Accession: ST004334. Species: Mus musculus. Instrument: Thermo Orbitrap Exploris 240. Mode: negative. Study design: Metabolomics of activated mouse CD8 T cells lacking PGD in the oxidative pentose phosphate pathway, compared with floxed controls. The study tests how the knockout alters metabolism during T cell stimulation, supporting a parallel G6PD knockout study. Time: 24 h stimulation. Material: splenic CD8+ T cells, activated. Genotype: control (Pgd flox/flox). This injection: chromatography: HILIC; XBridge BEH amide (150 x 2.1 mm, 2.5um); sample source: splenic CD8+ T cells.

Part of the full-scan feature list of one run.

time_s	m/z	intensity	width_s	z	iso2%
161	307.677	6.9e4	5	-	-
161	203.836	6.5e4	5	-	-
161	226.761	6.4e4	8	-	-
161	313.239	5.6e4	12	-	-
161	288.749	5.3e4	6	-	-
161	418.068	3.9e4	5	-	-
162	194.906	4.9e5	9	-	-
162	285.752	2.4e5	14	-	-
162	88.040	2.1e5	12	-	-
162	208.106	1.9e5	5	-	-
162	272.883	1.8e5	9	-	-
162	95.980	1.8e5	19	1	-
162	241.039	1.5e5	5	-	-
162	235.954	1.3e5	10	-	-
162	252.884	1.1e5	10	-	-
162	289.748	1.0e5	14	-	-
162	283.754	9.6e4	14	-	-
162	117.929	8.7e4	11	-	-
162	393.146	7.0e4	4	-	-
162	336.899	6.8e4	9	1	-
162	315.254	5.8e4	8	-	-
162	489.213	5.8e4	5	-	-
162	195.906	5.6e4	9	-	-
162	453.168	5.4e4	4	-	-
162	403.324	5.3e4	4	-	-
162	419.352	5.1e4	4	-	-
162	323.107	5.0e4	4	-	-
162	439.999	4.9e4	9	-	-
162	236.953	4.2e4	11	-	-
162	121.032	4.2e4	4	-	-
162	225.113	4.2e4	6	-	-
162	232.925	3.9e4	17	-	-
162	145.069	3.9e4	4	-	-
162	137.024	3.9e4	5	-	-
162	358.992	3.8e4	11	-	-
162	216.854	3.8e4	9	-	-
162	417.904	3.6e4	9	-	-
162	273.883	3.4e4	7	-	-
162	313.931	3.4e4	9	-	-
162	198.954	3.4e4	9	-	-
163	76.970	5.0e5	26	-	-
163	180.842	3.4e5	17	-	-
163	178.844	3.4e5	17	-	-
163	135.045	2.5e5	6	-	-
163	188.075	1.4e5	5	-	-
163	96.977	1.0e5	20	-	-
163	429.191	1.0e5	5	-	-
163	304.681	9.5e4	10	-	-
163	306.679	7.4e4	9	-	-
163	302.683	6.4e4	10	-	-
163	349.103	6.2e4	5	-	-
163	154.947	6.0e4	11	-	-
163	377.232	5.6e4	10	-	-
163	201.906	4.4e4	10	-	-
163	530.092	3.3e4	8	-	-
163	308.676	3.3e4	9	-	-
164	299.027	4.7e5	5	-	-
164	641.212	3.6e5	11	1	-
164	380.032	2.5e5	6	1	-
164	321.100	1.4e5	5	2	-
164	392.089	9.1e4	5	-	-
164	407.037	8.2e4	4	-	-
164	432.311	8.0e4	6	-	-
164	300.026	7.1e4	6	-	-
164	563.234	7.1e4	6	1	-
164	329.650	6.2e4	5	-	-
164	301.024	5.9e4	5	-	-
164	481.077	3.6e4	5	-	-
165	129.092	2.6e5	7	-	-
165	181.087	1.1e5	5	-	-
165	283.093	5.8e4	14	-	-
165	255.226	5.2e4	12	-	-
165	76.779	4.3e4	4	-	-
166	296.082	5.3e4	4	-	-
166	201.067	5.0e4	4	-	-
167	389.035	6.8e5	7	-	-
167	387.037	6.5e5	7	-	-
167	333.593	6.0e5	10	-	-
167	667.191	5.5e5	6	1	-
167	192.049	1.9e5	5	-	-
167	351.032	1.3e5	6	-	-
167	329.095	1.3e5	8	-	-
167	334.090	1.2e5	5	2	-
167	445.186	8.8e4	8	-	-
167	474.134	8.4e4	5	-	-
167	363.046	6.2e4	5	-	-
168	229.135	6.8e5	8	1	-
168	746.514	4.5e5	4	1	-
168	234.358	3.8e5	4	3	-
168	748.530	3.2e5	4	1	-
168	267.091	2.5e5	5	-	-
168	233.093	1.8e5	8	-	-
168	615.232	1.6e5	4	1	-
168	750.546	1.5e5	5	-	-
168	204.067	1.2e5	5	-	-
168	200.075	1.0e5	5	-	-
168	774.546	9.8e4	3	-	-
168	76.779	7.8e4	4	-	-
168	263.628	7.4e4	4	-	-
168	456.030	5.7e4	5	-	-
168	105.936	3.7e4	17	-	-
168	379.248	3.5e4	5	-	-
169	174.059	7.3e5	5	-	-
169	293.645	7.1e5	4	2	-
169	722.514	4.0e5	5	-	-
169	255.114	1.8e5	5	-	-
169	174.056	1.4e5	4	-	-
169	353.232	1.4e5	5	-	-
169	324.432	1.3e5	4	3	-
169	171.103	9.0e4	7	-	-
169	99.008	7.6e4	18	-	-
169	185.118	5.5e4	7	-	-
169	194.046	4.5e4	5	-	-
169	274.071	4.2e4	6	-	-
169	236.039	3.7e4	6	-	-
169	131.071	3.5e4	9	-	-
170	262.579	6.3e5	4	-	-
170	176.072	5.8e5	4	-	-
170	85.029	4.6e5	14	-	-
170	279.081	3.7e5	3	-	-
170	342.095	2.7e5	4	2	-
170	487.151	2.7e5	5	2	-
170	738.509	2.3e5	20	1	23
170	485.282	1.8e5	7	1	-
170	312.291	1.4e5	4	-	-
170	500.140	1.2e5	4	2	-
170	242.176	1.0e5	3	-	-
170	339.093	9.9e4	3	3	-
170	373.044	8.1e4	4	-	-
170	238.109	7.9e4	4	-	-
170	84.009	7.3e4	6	-	-
170	508.121	7.0e4	5	-	-
170	329.234	7.0e4	6	-	-
170	285.207	6.4e4	5	-	-
170	450.460	6.1e4	4	3	-
170	296.296	6.1e4	7	-	-
170	284.260	6.1e4	5	-	-
170	117.056	6.0e4	3	-	-
170	302.985	5.8e4	5	-	-
170	337.133	5.7e4	4	-	-
170	313.239	5.5e4	4	-	-
170	91.055	5.4e4	6	-	-
170	202.109	4.8e4	4	-	-
170	736.493	4.6e4	7	-	-
170	187.098	4.1e4	9	-	-
170	259.119	3.6e4	8	-	-
170	173.118	3.5e4	5	-	-
170	187.134	3.5e4	9	-	-
171	582.342	4.4e5	5	1	-
171	480.309	4.0e5	5	1	-
171	73.030	4.0e5	59	-	-
171	86.025	3.5e5	4	-	-
171	452.278	3.3e5	5	1	-
171	75.008	3.2e5	12	-	-
171	509.146	3.1e5	4	2	-
171	91.022	2.4e5	9	-	-
171	225.008	2.3e5	5	-	-
171	582.378	1.9e5	6	1	-
171	478.294	1.9e5	5	-	-
171	436.283	1.8e5	4	-	-
171	448.306	1.7e5	4	-	-
171	375.180	1.4e5	4	-	-
171	435.251	1.2e5	6	-	-
171	599.321	9.3e4	5	-	-
171	500.278	8.5e4	3	-	-
171	580.362	8.1e4	5	-	-
171	437.266	7.5e4	4	-	-
171	469.143	7.5e4	4	-	-
171	883.535	7.4e4	11	-	-
171	568.362	7.4e4	3	-	-
171	464.314	7.2e4	4	-	-
171	596.678	7.1e4	4	2	-
171	790.524	7.1e4	5	-	-
171	75.006	6.6e4	7	-	-
171	676.196	6.4e4	5	2	-
171	604.328	5.9e4	4	-	-
171	547.283	5.9e4	5	-	-
171	540.331	5.6e4	4	-	-
171	698.558	5.3e4	9	-	-
171	654.303	5.1e4	15	-	-
171	571.289	4.5e4	3	-	-
171	857.520	4.2e4	6	-	-
171	357.060	3.7e4	6	-	-
171	714.509	3.4e4	26	-	-
172	842.556	4.6e5	17	1	-
172	792.540	3.6e5	27	1	-
172	554.347	2.6e5	6	1	-
172	766.524	1.9e5	7	-	-
172	866.556	1.8e5	7	1	-
172	202.079	1.8e5	36	1	-
172	570.342	1.7e5	5	1	-
172	409.235	1.6e5	6	1	-
172	227.692	1.4e5	7	-	-
172	598.373	9.4e4	4	-	-
172	840.577	8.2e4	25	1	-
172	894.587	7.5e4	26	1	-
172	816.541	7.2e4	6	-	-
172	806.556	6.9e4	28	-	-
172	840.541	6.6e4	5	1	-
172	885.550	5.9e4	11	-	-
172	610.373	4.8e4	5	-	-
172	866.592	4.4e4	25	1	-
172	641.091	4.1e4	43	-	-
172	761.547	3.7e4	4	-	-
172	893.575	3.7e4	5	-	-
172	882.587	3.4e4	6	-	-
173	818.556	3.0e5	28	1	-
173	868.572	2.9e5	17	1	-
173	844.571	2.3e5	27	1	-
173	856.572	5.0e4	18	1	-
173	194.869	3.7e4	5	-	-
174	896.603	4.9e4	29	1	-
174	139.918	4.5e4	7	-	-
174	125.899	1.2e5	27	-	-
174	214.833	1.2e5	14	-	-
174	166.984	7.6e4	44	-	-
174	221.875	6.4e4	5	-	-
174	240.803	6.2e4	5	-	-
174	216.830	4.7e4	11	-	-
174	868.607	4.3e4	28	-	-
174	181.928	3.7e4	21	-	-
174	243.899	3.5e4	5	-	-
174	242.801	3.4e4	4	-	-
175	212.835	1.5e5	10	-	-
175	259.731	8.2e4	6	-	-
175	257.734	7.4e4	6	-	-
176	136.863	5.6e4	4	-	-
177	123.902	7.1e5	9	-	-
177	167.837	4.2e5	4	-	-
178	169.834	6.2e5	4	-	-
178	224.803	4.1e4	12	-	-
178	834.588	4.0e4	28	-	-
178	764.546	3.6e4	26	1	-
179	88.040	6.6e4	5	-	-
179	155.874	4.2e4	15	-	-
179	780.540	3.9e4	27	1	-
180	171.832	6.7e5	4	-	-
180	136.863	9.3e4	4	-	-
180	134.866	8.0e4	6	-	-
180	790.562	6.7e4	27	-	-
181	125.900	2.7e5	25	-	-
181	108.996	2.3e5	30	-	-
182	91.022	2.6e5	11	-	-
182	227.691	1.3e5	10	-	-
182	133.087	1.0e5	40	-	-
182	816.577	6.8e4	27	-	-
182	93.034	5.1e4	51	-	-
183	134.895	4.4e5	7	-	-
183	342.095	2.2e5	12	2	-
183	448.306	1.1e5	11	-	-
183	127.897	9.7e4	27	-	-
183	763.561	8.9e4	22	-	-
183	307.102	6.0e4	12	-	-
183	842.592	3.7e4	28	-	-
184	132.868	6.6e5	9	-	-
184	199.805	4.9e4	24	-	-
184	308.111	4.5e4	19	-	-
185	98.967	4.2e5	12	-	-
185	685.201	1.8e5	11	1	7
185	136.863	1.6e5	5	-	-
185	197.808	1.0e5	24	-	-
185	365.069	3.4e4	11	-	-
186	173.829	2.6e5	13	-	-
188	213.784	6.7e5	8	-	-
188	279.081	1.9e5	20	-	-
188	832.572	4.4e4	20	-	-
188	342.075	3.6e4	19	-	-
189	194.856	9.3e4	22	-	-
189	71.012	5.6e4	25	-	-
190	196.853	7.2e4	22	-	-
190	351.101	4.3e4	15	-	-
190	198.851	3.4e4	20	-	-
191	136.863	1.5e5	9	-	-
191	75.011	1.5e5	7	-	-
191	100.986	1.4e5	33	-	-
191	75.012	5.5e4	13	-	-
191	240.803	4.2e4	8	-	-
192	146.966	1.7e5	13	-	-
192	119.035	3.9e4	35	-	-
194	76.012	6.5e5	8	-	-
194	820.572	4.6e5	33	1	13
194	870.588	2.1e5	32	1	28
194	846.588	1.5e5	30	1	25
194	818.592	8.6e4	28	1	-
195	794.556	1.4e5	28	1	-
196	192.067	7.0e5	21	1	-
196	132.868	6.9e5	7	-	-
196	134.865	5.7e5	22	-	-
196	195.811	7.5e4	24	-	-
196	764.564	3.6e4	21	-	-
197	215.781	6.0e5	23	-	-
197	211.786	4.2e5	25	-	-
197	217.779	1.5e5	23	-	-
197	119.947	5.1e4	16	-	-
197	168.836	4.1e4	17	-	-
197	172.830	3.7e4	17	-	-
198	170.833	7.6e4	17	-	-
198	214.783	4.1e4	30	-	-
198	165.894	3.4e4	11	-	-
199	178.815	5.4e5	12	-	-
199	81.046	4.7e5	10	1	-
199	73.030	3.4e5	13	1	-
199	143.913	5.5e4	5	-	-
199	297.134	4.0e4	27	-	-
200	88.040	3.6e5	6	-	-
200	141.915	5.2e4	5	-	-
201	227.693	3.3e5	4	-	-
201	227.690	3.3e5	5	-	-
201	375.030	3.9e4	34	-	-
201	255.224	3.5e4	11	-	-
202	182.810	4.6e4	29	-	-
203	132.868	5.4e5	7	-	-
203	75.010	3.5e5	4	-	-
203	75.011	1.2e5	11	-	-
205	89.024	6.9e5	11	-	-
205	178.815	6.3e5	7	-	-
205	134.895	4.8e5	13	-	-
205	98.967	4.5e5	7	-	-
205	142.917	3.8e5	12	-	-
205	176.817	3.5e5	19	-	-
205	140.919	3.5e5	12	-	-
205	284.268	3.0e5	24	-	-
206	277.018	6.8e4	22	1	-
206	279.233	4.6e4	26	1	-
207	281.249	1.6e5	26	-	-
210	116.894	4.3e4	19	-	-
211	269.249	1.7e5	26	1	-
212	227.202	6.1e5	11	-	-
212	259.731	2.4e5	33	-	-
212	255.736	8.2e4	33	-	-
212	255.224	4.1e4	21	-	-
213	178.815	6.7e5	8	-	-
213	180.813	3.4e5	27	-	-
213	257.734	2.5e5	32	-	-
213	224.763	1.7e5	18	-	-
213	114.936	1.1e5	5	-	-
213	254.882	1.0e5	19	-	-
213	252.884	9.0e4	20	-	-
213	301.683	8.5e4	13	-	-
213	261.729	8.0e4	33	-	-
213	158.845	5.4e4	12	-	-
213	74.962	4.4e4	34	-	-
215	142.917	5.5e5	16	-	-
215	140.919	5.2e5	16	-	-
215	176.817	3.9e5	18	-	-
215	222.765	2.4e5	17	-	-
215	160.843	1.1e5	13	-	-
215	303.681	1.0e5	12	-	-
215	180.842	9.5e4	17	-	-
215	220.767	8.7e4	17	-	-
215	167.852	7.9e4	14	-	-
215	182.825	7.1e4	16	-	-
215	289.970	5.5e4	13	-	-
215	305.679	5.3e4	13	-	-
215	162.841	5.2e4	14	-	-
215	184.823	3.5e4	12	-	-
216	169.850	1.3e5	16	-	-
216	178.844	9.5e4	17	-	-
216	205.901	4.4e4	14	-	-
216	218.896	4.3e4	13	-	-
216	114.896	4.1e4	21	-	-
216	180.827	3.4e4	12	-	-
217	138.876	6.7e4	18	-	-
217	136.878	6.6e4	20	-	-
217	267.748	5.3e4	19	-	-
217	353.059	3.4e4	23	1	-
218	114.936	1.4e5	5	-	-
219	89.024	6.1e5	11	-	-
219	176.021	1.3e5	24	-	-
219	370.277	9.4e4	35	1	-
219	241.073	3.6e4	8	-	-
221	387.037	3.2e5	19	1	100
221	174.059	7.5e4	7	-	-
222	343.088	3.6e5	7	1	31
222	116.929	2.0e5	40	-	-
222	103.999	4.6e4	39	-	-
223	147.012	8.9e4	19	-	-
224	171.832	2.8e5	17	-	-
224	353.033	3.4e4	22	-	-
226	208.935	1.5e5	36	-	-
226	210.932	6.1e4	33	-	-
227	99.009	1.4e5	19	-	-
227	194.906	7.6e4	34	-	-
227	411.007	6.6e4	22	-	-
227	336.899	3.8e4	33	1	-
227	250.982	3.6e4	40	-	-
228	447.078	4.2e4	18	1	34
229	115.040	3.1e5	31	1	-
229	518.152	1.6e5	7	1	35
229	434.083	7.7e4	17	1	33
229	312.909	7.3e4	34	1	39
230	241.218	3.9e5	31	1	-
230	118.005	2.4e5	36	-	-
230	342.246	2.3e5	22	1	4
230	88.040	1.6e5	12	-	-
230	253.218	6.2e4	38	-	-
230	462.114	5.3e4	17	1	35
232	116.004	1.3e5	9	-	-
232	118.001	9.0e4	11	-	-
232	280.070	7.6e4	8	-	-
